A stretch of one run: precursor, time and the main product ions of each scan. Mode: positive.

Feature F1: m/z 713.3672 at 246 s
strong (>30%): 337.1599 369.1856 651.3311
medium (5-30%): 177.0886 207.0992 261.1076 413.2125 651.2247 683.3572
weak (<5%): 76.0658 79.9818 91.9021 136.0587 164.8868 238.9044 334.2389 406.3280 511.0603

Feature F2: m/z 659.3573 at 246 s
strong (>30%): 177.0884 207.0990 283.1518
medium (5-30%): 163.0730 239.1255 253.1407 269.1376 301.1630
weak (<5%): 90.9856 170.8583 223.1294 482.9954 629.2852

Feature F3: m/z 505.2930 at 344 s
strong (>30%): 505.2934
medium (5-30%): 195.1385 321.1832 323.1988 353.2104 401.2457 431.2564 449.2648 457.2723 487.2825
weak (<5%): 235.1709 299.2008 301.6925 303.2591 399.2286 455.2617 462.9321 465.3101

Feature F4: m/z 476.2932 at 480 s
strong (>30%): 291.0784 347.1413 403.2038 459.2664

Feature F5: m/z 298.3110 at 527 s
strong (>30%): 298.3112
medium (5-30%): 173.9895 184.8892
weak (<5%): 83.0164 85.1013 87.9772 91.9328 94.0756 116.1081 215.9999

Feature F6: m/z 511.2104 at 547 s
strong (>30%): 467.1870 511.2120
medium (5-30%): 405.1485 407.1666 425.1372 449.1765 509.1954
weak (<5%): 115.1174 189.8350 279.7148 310.1404 389.1521 392.1399 423.1623 452.1628 467.4742 494.1748 496.1898

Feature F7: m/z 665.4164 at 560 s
strong (>30%): 665.4174
medium (5-30%): 289.1374 559.1207 559.3383 573.3500 593.3612
weak (<5%): 80.9479 89.0537 319.7261 322.7541 352.9339 524.4763

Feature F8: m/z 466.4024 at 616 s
strong (>30%): 225.0913 226.0946 466.4023
weak (<5%): 81.0701 83.0859 95.0854 97.1013 109.1013 187.0753 188.0787 189.0543 197.0966 198.0991 199.0757 209.0955 210.0993 239.1070 240.1106

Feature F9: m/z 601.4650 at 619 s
strong (>30%): 177.0885 207.0992
medium (5-30%): 253.1409 283.1519 329.1940 493.3840
weak (<5%): 91.9058 93.0699 95.0860 109.1006 112.1055 123.1170 172.1531 193.1203 223.1298 301.1617 358.7541 547.8977

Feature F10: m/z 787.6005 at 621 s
strong (>30%): 187.0367 787.5968
medium (5-30%): 591.7148 623.5532

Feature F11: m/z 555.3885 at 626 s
strong (>30%): 314.1842 315.1784 555.3914
medium (5-30%): 313.1809
weak (<5%): 97.1008 263.1978 264.2011 265.2019 299.1972

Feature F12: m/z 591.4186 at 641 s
strong (>30%): 591.4114
medium (5-30%): 485.3375 499.3541 573.4630
weak (<5%): 253.8082 354.7779 451.4576 498.2625 587.0189

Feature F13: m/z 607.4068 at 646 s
strong (>30%): 607.3978
medium (5-30%): 147.1786 162.1017 248.2933 287.7150 428.3303 467.9251 515.3492

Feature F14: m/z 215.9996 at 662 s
strong (>30%): 87.9771 173.9887
weak (<5%): 84.0999 106.9891 126.9248 128.1425 131.0181 175.0338

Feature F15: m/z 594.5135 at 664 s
strong (>30%): 249.1488 267.1593
medium (5-30%): 95.0859 137.0596
weak (<5%): 107.0856 121.1009 139.1119 174.9636 175.1468 185.1337 203.1434 213.1281 221.1537 383.4401

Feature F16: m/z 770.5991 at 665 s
strong (>30%): 211.0730 770.5978
medium (5-30%): 91.9028 225.0891 228.1865 296.2475 362.2195 497.3388 633.4635 701.5250
weak (<5%): 91.9967 93.0086

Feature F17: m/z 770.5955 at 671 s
strong (>30%): 211.0731 770.5986
medium (5-30%): 91.9042 225.0889 228.1850 633.4581
weak (<5%): 104.0798 259.7603 359.0372 361.2090 507.7739

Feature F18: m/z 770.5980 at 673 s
strong (>30%): 211.0732 770.5978
medium (5-30%): 225.0892 228.1848 296.2479 633.4660
weak (<5%): 91.9038 160.1228 224.0810 293.1513 294.1613 429.2762 433.2848 433.3417 468.8897 497.3427 565.4028 701.5272

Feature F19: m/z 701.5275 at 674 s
strong (>30%): 701.5285
medium (5-30%): 653.5611 683.5197
weak (<5%): 82.0440 91.9066 292.0984 620.3169

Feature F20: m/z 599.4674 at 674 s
strong (>30%): 321.1679 599.4653
medium (5-30%): 258.1464 543.3656 549.5188
weak (<5%): 83.9529 269.0186 302.2838

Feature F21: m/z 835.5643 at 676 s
strong (>30%): 835.5635
medium (5-30%): 91.9044 149.9683 170.8007 529.5760 775.6241 787.5970 817.5417
weak (<5%): 145.8932 316.9609

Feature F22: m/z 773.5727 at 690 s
strong (>30%): 495.2757 773.5710
medium (5-30%): 407.2230 421.2411 494.2678
weak (<5%): 95.0859 195.1923 262.1568 275.2112

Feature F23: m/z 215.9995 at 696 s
strong (>30%): 87.9772 173.9887
medium (5-30%): 175.0344
weak (<5%): 77.9638 111.1174 121.1013 123.0803 152.8049

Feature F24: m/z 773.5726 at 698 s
strong (>30%): 495.2755 773.5721
medium (5-30%): 297.1822 494.2700
weak (<5%): 312.2087 407.2235 421.2367 422.2476 466.2337 589.0386 637.4554

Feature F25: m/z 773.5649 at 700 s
strong (>30%): 495.2758 773.5720
medium (5-30%): 494.2643
weak (<5%): 91.9034 137.1018 289.7174 297.1834 343.7337 407.2228 421.2409 430.2296 438.3748 466.2375 751.7321

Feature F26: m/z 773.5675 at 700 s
strong (>30%): 495.2758 773.5715
medium (5-30%): 494.2666
weak (<5%): 95.0855 97.1061 297.1837 309.7107 371.8495 407.2253 421.2366 492.5523 498.5780 526.7537

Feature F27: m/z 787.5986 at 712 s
strong (>30%): 787.5955
medium (5-30%): 124.0868 187.0370 193.1200 237.1088
weak (<5%): 91.9020 116.8644 117.9058 213.7758 266.8120 430.8194 438.1950 441.0726 623.5470 738.7478

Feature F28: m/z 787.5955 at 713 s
strong (>30%): 187.0367 193.1200 787.5956
medium (5-30%): 124.0873 237.1105 623.5562
weak (<5%): 127.8539 145.1139 524.9662

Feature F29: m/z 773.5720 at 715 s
strong (>30%): 495.2755 773.5719
medium (5-30%): 494.2669
weak (<5%): 85.9122 163.1079 182.0729 206.9079 393.2081 407.2224 421.2375 466.2352 493.0865 640.1705

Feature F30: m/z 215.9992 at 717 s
strong (>30%): 87.9771 173.9886
weak (<5%): 84.8719 123.0805 134.0707

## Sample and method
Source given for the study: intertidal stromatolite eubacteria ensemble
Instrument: Q Exactive
Preparation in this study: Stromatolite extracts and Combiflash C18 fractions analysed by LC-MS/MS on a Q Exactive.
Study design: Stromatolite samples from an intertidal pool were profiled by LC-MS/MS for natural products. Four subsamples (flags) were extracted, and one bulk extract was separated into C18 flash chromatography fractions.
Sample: setting: intertidal pool
Dataset: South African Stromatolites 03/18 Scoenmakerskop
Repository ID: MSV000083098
